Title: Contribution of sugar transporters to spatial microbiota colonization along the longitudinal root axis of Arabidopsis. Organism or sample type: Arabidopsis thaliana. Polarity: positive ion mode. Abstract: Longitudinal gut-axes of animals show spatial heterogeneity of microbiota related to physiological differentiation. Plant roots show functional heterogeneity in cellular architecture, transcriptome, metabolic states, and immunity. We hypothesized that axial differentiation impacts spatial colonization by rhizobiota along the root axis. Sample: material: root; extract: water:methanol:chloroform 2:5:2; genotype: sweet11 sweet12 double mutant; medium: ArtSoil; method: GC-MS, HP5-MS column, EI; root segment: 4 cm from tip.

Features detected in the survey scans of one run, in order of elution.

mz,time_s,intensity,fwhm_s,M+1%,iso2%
173.0,542,2.9e3,2,-,-
116.0,542,2.3e3,2,-,-
183.0,543,3.8e3,1,-,-
156.1,543,2.3e3,1,-,-
98.0,545,1.7e3,2,-,-
325.0,546,9.1e3,2,-,-
325.9,546,3.9e3,1,-,-
326.9,546,2.4e3,2,-,-
431.1,546,6.7e3,1,33,12
101.0,546,1.9e3,3,-,-
116.0,546,6.4e3,2,-,-
240.0,546,2.4e3,1,23,19
144.0,546,2.2e3,1,-,-
85.1,548,8.5e3,1,-,-
70.0,548,2.8e3,2,-,-
83.0,548,2.1e3,2,-,-
99.1,548,2.1e3,2,-,-
131.0,548,1.1e4,2,-,-
71.1,548,1.0e4,2,-,-
113.1,548,4.9e3,1,14,-
155.1,548,2.0e3,1,-,-
239.0,548,1.8e3,1,-,-
254.1,549,3.5e3,2,27,11
84.0,549,3.1e3,2,-,-
155.0,549,1.7e3,2,-,-
203.1,549,2.0e3,2,-,-
180.0,549,2.7e3,1,22,-
202.0,550,4.1e3,2,-,-
100.0,550,1.7e3,2,-,-
215.1,550,8.1e3,1,25,20
133.0,550,5.9e3,2,-,-
135.0,550,2.1e3,2,-,-
129.0,551,2.7e3,2,-,-
341.0,553,2.5e3,2,-,-
221.0,553,1.8e3,2,-,-
183.0,553,2.7e3,2,-,-
85.0,554,2.7e3,2,-,-
71.1,555,3.3e3,2,-,-
179.0,556,2.7e3,1,16,-
202.0,556,2.3e3,1,-,-
144.0,556,2.3e3,2,-,-
227.1,556,8.9e3,1,15,-
100.0,556,3.4e3,2,-,-
186.0,556,2.1e3,1,14,-
189.0,557,4.5e3,2,-,-
102.0,557,1.7e3,2,-,-
292.1,557,3.8e3,1,32,21
117.1,558,7.3e3,2,-,-
101.0,558,6.4e3,2,-,-
103.0,558,5.9e3,2,-,-
116.0,558,5.7e3,2,-,-
119.0,558,2.2e3,2,-,-
429.1,558,2.2e3,1,-,-
222.0,558,1.9e3,2,21,-
341.0,558,4.1e3,2,34,-
85.1,559,2.0e3,5,-,-
174.1,559,2.5e3,2,-,-
184.0,560,1.3e4,2,12,7
285.1,560,4.7e3,2,27,-
86.0,560,2.1e3,2,-,-
71.1,561,2.5e3,3,-,-
241.1,561,7.4e3,2,-,-
255.1,561,4.5e3,1,-,-
256.1,561,3.9e3,2,-,-
99.0,561,3.9e3,2,-,-
113.0,561,2.4e3,2,-,-
242.0,561,2.3e3,1,-,-
245.1,563,8.7e3,1,20,11
341.0,563,5.1e3,1,34,29
429.1,563,2.6e3,1,36,28
103.0,565,4.7e3,2,-,-
191.0,565,2.1e3,4,-,-
323.0,567,1.8e3,1,32,-
355.1,567,1.6e4,2,36,24
267.0,567,1.5e4,1,28,17
443.2,567,1.3e4,2,46,-
445.1,567,4.4e3,1,36,12
339.0,567,2.0e3,2,-,-
129.0,567,1.9e3,2,-,-
217.1,568,2.4e3,1,24,15
132.0,570,1.7e4,1,-,-
105.0,570,2.7e3,2,-,-
61.0,570,2.5e3,2,-,-
119.0,570,2.5e3,2,-,-
81.1,571,8.2e3,2,-,-
171.1,571,3.8e3,2,-,-
187.1,571,3.6e3,2,19,-
143.0,571,2.6e3,2,-,-
153.1,571,2.2e3,1,-,-
101.0,571,1.7e3,4,-,-
70.1,571,1.6e4,1,-,-
95.1,571,1.5e4,2,-,-
110.1,571,1.5e4,2,-,-
96.1,571,1.4e4,2,-,-
82.1,571,1.1e4,2,-,-
157.1,571,7.5e3,1,17,30
67.0,571,7.4e3,2,-,-
68.0,571,2.9e3,2,-,-
141.1,571,2.0e3,2,-,-
185.0,571,1.9e3,2,-,-
